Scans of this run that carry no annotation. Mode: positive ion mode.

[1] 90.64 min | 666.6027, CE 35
picco 340.799: 0.13
picco 389.400: 0.16
picco 415.490: 0.14
picco 465.366: 0.12
picco 579.719: 0.18
picco 584.343: 0.13
picco 621.555: 0.17
picco 623.375: 0.42
picco 625.986: 0.18
picco 630.704: 0.17
picco 635.158: 0.15
picco 644.956: 0.15
picco 648.930: 0.67
picco 649.697: 1.00

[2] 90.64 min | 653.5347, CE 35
picco 265.202: 0.04
picco 443.376: 0.04
picco 635.616: 1.00
picco 636.633: 0.52

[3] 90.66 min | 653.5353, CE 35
picco 265.331: 0.05
picco 634.818: 0.15
picco 635.640: 1.00

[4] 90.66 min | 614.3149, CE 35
picco 282.201: 0.17
picco 295.276: 0.25
picco 311.284: 0.15
picco 365.359: 0.19
picco 403.298: 0.20
picco 407.758: 0.17
picco 553.724: 0.30
picco 555.380: 0.16
picco 564.739: 0.16
picco 567.673: 0.64
picco 590.772: 0.17
picco 595.458: 0.79
picco 596.516: 1.00
picco 597.318: 0.44

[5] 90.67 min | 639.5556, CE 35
picco 369.254: 0.19
picco 371.319: 0.26
picco 372.156: 0.16
picco 387.070: 0.35
picco 389.285: 1.00
picco 390.330: 0.33
picco 406.348: 0.15
picco 407.028: 0.48
picco 407.872: 0.18
picco 611.640: 0.26
picco 620.936: 0.11
picco 621.586: 0.58
picco 622.482: 0.61
picco 623.506: 0.10

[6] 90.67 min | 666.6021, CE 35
picco 329.218: 0.07
picco 335.389: 0.05
picco 406.777: 0.07
picco 415.424: 0.08
picco 425.705: 0.06
picco 465.413: 0.12
picco 533.483: 0.06
picco 607.713: 0.06
picco 611.639: 0.05
picco 631.772: 0.06
picco 646.875: 0.08
picco 648.391: 0.12
picco 649.591: 1.00
picco 650.533: 0.09

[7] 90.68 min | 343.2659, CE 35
picco 123.052: 0.04
picco 301.255: 0.04
picco 307.351: 0.06
picco 324.330: 0.48
picco 325.311: 1.00

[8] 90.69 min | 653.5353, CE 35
picco 389.269: 0.05
picco 443.376: 0.05
picco 634.941: 0.23
picco 635.651: 1.00

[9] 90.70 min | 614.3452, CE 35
picco 293.293: 0.13
picco 439.264: 0.12
picco 448.257: 0.11
picco 509.576: 0.17
picco 555.134: 0.19
picco 556.154: 0.21
picco 567.640: 0.41
picco 568.633: 0.19
picco 572.766: 0.17
picco 578.963: 0.16
picco 595.596: 0.32
picco 596.367: 1.00
picco 597.486: 0.11
picco 605.230: 0.12

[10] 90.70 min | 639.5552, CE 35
picco 219.139: 0.16
picco 369.343: 0.29
picco 370.437: 0.13
picco 371.428: 0.18
picco 373.259: 0.12
picco 387.211: 0.52
picco 389.346: 1.00
picco 390.314: 0.27
picco 406.208: 0.15
picco 406.843: 0.75
picco 611.502: 0.30
picco 621.506: 0.84
picco 622.497: 0.86
picco 623.462: 0.15

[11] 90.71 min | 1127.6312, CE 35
picco 536.654: 0.29
picco 699.798: 0.25
picco 700.751: 0.23
picco 702.022: 0.70
picco 857.125: 0.44
picco 873.940: 0.31
picco 890.747: 0.43
picco 906.074: 0.31
picco 1039.901: 1.00
picco 1043.307: 0.39
picco 1080.768: 0.54
picco 1081.785: 0.48
picco 1109.447: 0.86
picco 1112.163: 0.65

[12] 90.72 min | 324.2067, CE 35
picco 268.161: 1.00

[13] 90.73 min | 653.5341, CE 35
picco 265.267: 0.05
picco 323.343: 0.05
picco 389.448: 0.05
picco 635.126: 0.48
picco 635.776: 1.00

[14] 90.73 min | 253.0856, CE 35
picco 128.937: 0.19
picco 151.032: 1.00
picco 161.137: 0.05
picco 179.111: 0.06
picco 185.228: 0.07
picco 195.153: 0.14
picco 197.099: 0.10
picco 207.091: 0.07
picco 211.239: 0.08
picco 212.133: 0.09
picco 225.244: 0.26
picco 234.216: 0.10
picco 235.235: 0.47
picco 238.152: 0.17

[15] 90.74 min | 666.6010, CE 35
picco 255.046: 0.12
picco 312.132: 0.09
picco 439.383: 0.09
picco 465.349: 0.13
picco 502.461: 0.11
picco 551.612: 0.11
picco 577.193: 0.11
picco 609.644: 0.14
picco 621.339: 0.11
picco 631.363: 0.18
picco 642.899: 0.09
picco 649.468: 1.00
picco 650.461: 0.14
picco 651.815: 0.13

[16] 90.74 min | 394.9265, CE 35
picco 145.024: 0.05
picco 199.191: 0.06
picco 268.946: 0.06
picco 293.260: 0.05
picco 333.030: 0.06
picco 337.387: 0.15
picco 348.342: 0.58
picco 349.406: 0.45
picco 353.163: 0.08
picco 359.246: 0.07
picco 365.402: 0.05
picco 366.442: 0.05
picco 377.349: 1.00
picco 386.346: 0.05

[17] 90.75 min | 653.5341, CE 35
picco 265.260: 0.05
picco 401.424: 0.05
picco 403.395: 0.05
picco 443.450: 0.06
picco 635.584: 1.00
picco 636.660: 0.58

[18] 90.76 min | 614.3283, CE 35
picco 235.068: 0.17
picco 331.211: 0.18
picco 353.097: 0.16
picco 478.976: 0.19
picco 509.393: 0.20
picco 525.554: 0.23
picco 553.583: 0.40
picco 567.482: 0.78
picco 568.736: 0.15
picco 572.288: 0.14
picco 579.100: 0.20
picco 595.399: 1.00
picco 596.409: 0.51
picco 597.357: 0.47

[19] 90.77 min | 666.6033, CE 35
picco 387.412: 0.13
picco 394.473: 0.17
picco 422.210: 0.13
picco 498.014: 0.11
picco 525.772: 0.20
picco 577.270: 0.11
picco 592.473: 0.26
picco 612.605: 0.12
picco 622.619: 0.13
picco 642.417: 0.10
picco 643.115: 0.10
picco 647.949: 0.30
picco 648.652: 1.00
picco 649.662: 0.20

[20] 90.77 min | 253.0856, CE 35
picco 94.900: 0.06
picco 108.999: 0.07
picco 129.034: 0.18
picco 151.000: 1.00
picco 152.103: 0.06
picco 175.161: 0.06
picco 195.021: 0.16
picco 197.067: 0.17
picco 211.091: 0.10
picco 212.031: 0.09
picco 217.152: 0.10
picco 225.101: 0.24
picco 235.214: 0.66
picco 238.006: 0.23

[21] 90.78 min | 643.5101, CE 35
picco 308.099: 0.11
picco 335.329: 0.32
picco 372.367: 0.15
picco 389.239: 0.14
picco 391.483: 0.13
picco 409.285: 0.14
picco 511.395: 0.10
picco 553.611: 0.15
picco 585.704: 0.14
picco 586.736: 0.11
picco 597.020: 0.35
picco 625.002: 1.00
picco 625.652: 0.65
picco 626.317: 0.20

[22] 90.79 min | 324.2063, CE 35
picco 268.185: 1.00

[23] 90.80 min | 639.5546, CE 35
picco 205.175: 0.06
picco 249.243: 0.07
picco 319.238: 0.07
picco 369.274: 0.09
picco 371.390: 0.20
picco 387.135: 0.34
picco 388.239: 0.12
picco 389.422: 0.64
picco 405.735: 0.11
picco 406.959: 0.46
picco 429.758: 0.06
picco 611.624: 0.20
picco 620.959: 0.39
picco 621.755: 1.00

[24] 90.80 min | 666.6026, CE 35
picco 283.156: 0.08
picco 296.312: 0.07
picco 368.164: 0.08
picco 385.397: 0.07
picco 398.840: 0.12
picco 456.431: 0.07
picco 546.588: 0.07
picco 552.460: 0.06
picco 604.213: 0.07
picco 621.447: 0.08
picco 629.854: 0.07
picco 647.360: 0.10
picco 648.654: 1.00
picco 649.603: 0.26

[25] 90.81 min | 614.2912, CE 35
picco 282.310: 0.23
picco 325.155: 0.19
picco 351.223: 0.19
picco 415.182: 0.19
picco 533.501: 0.33
picco 551.563: 0.21
picco 552.870: 0.22
picco 554.833: 0.45
picco 567.621: 0.77
picco 568.679: 0.26
picco 579.139: 0.18
picco 595.522: 0.91
picco 596.546: 1.00
picco 597.345: 0.30

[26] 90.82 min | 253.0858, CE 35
picco 109.130: 0.05
picco 128.992: 0.09
picco 151.032: 1.00
picco 152.080: 0.06
picco 175.080: 0.05
picco 179.079: 0.11
picco 195.173: 0.07
picco 197.210: 0.07
picco 207.197: 0.05
picco 211.966: 0.06
picco 217.172: 0.16
picco 225.195: 0.16
picco 234.988: 0.50
picco 238.206: 0.06

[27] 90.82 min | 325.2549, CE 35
picco 157.133: 0.07
picco 171.002: 0.09
picco 213.231: 0.06
picco 247.264: 0.17
picco 249.282: 0.06
picco 267.165: 0.05
picco 268.226: 0.25
picco 269.185: 1.00
picco 307.291: 0.60

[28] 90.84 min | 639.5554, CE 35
picco 313.334: 0.08
picco 359.139: 0.08
picco 369.351: 0.10
picco 370.694: 0.09
picco 371.378: 0.15
picco 387.166: 0.25
picco 389.302: 0.83
picco 406.855: 0.55
picco 593.763: 0.09
picco 610.642: 0.08
picco 611.587: 0.24
picco 620.677: 0.24
picco 621.518: 1.00
picco 622.577: 0.08

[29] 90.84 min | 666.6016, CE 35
picco 415.254: 0.14
picco 548.474: 0.11
picco 580.416: 0.10
picco 599.825: 0.11
picco 606.407: 0.19
picco 618.085: 0.11
picco 620.774: 0.25
picco 621.605: 0.12
picco 630.088: 0.21
picco 631.468: 0.12
picco 647.603: 0.15
picco 648.673: 1.00
picco 649.622: 0.18
picco 657.509: 0.13

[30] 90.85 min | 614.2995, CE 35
picco 282.174: 0.19
picco 369.281: 0.17
picco 440.753: 0.31
picco 479.101: 0.17
picco 481.545: 0.21
picco 554.772: 0.24
picco 567.573: 0.67
picco 568.463: 0.38
picco 569.369: 0.23
picco 572.574: 0.29
picco 573.457: 0.31
picco 595.504: 0.80
picco 596.371: 1.00
picco 597.506: 0.30

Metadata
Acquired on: LTQ-FT (Thermo Fisher Scientific)
Sample: a blank or control run
Dataset: LC-MS analysis of parsley
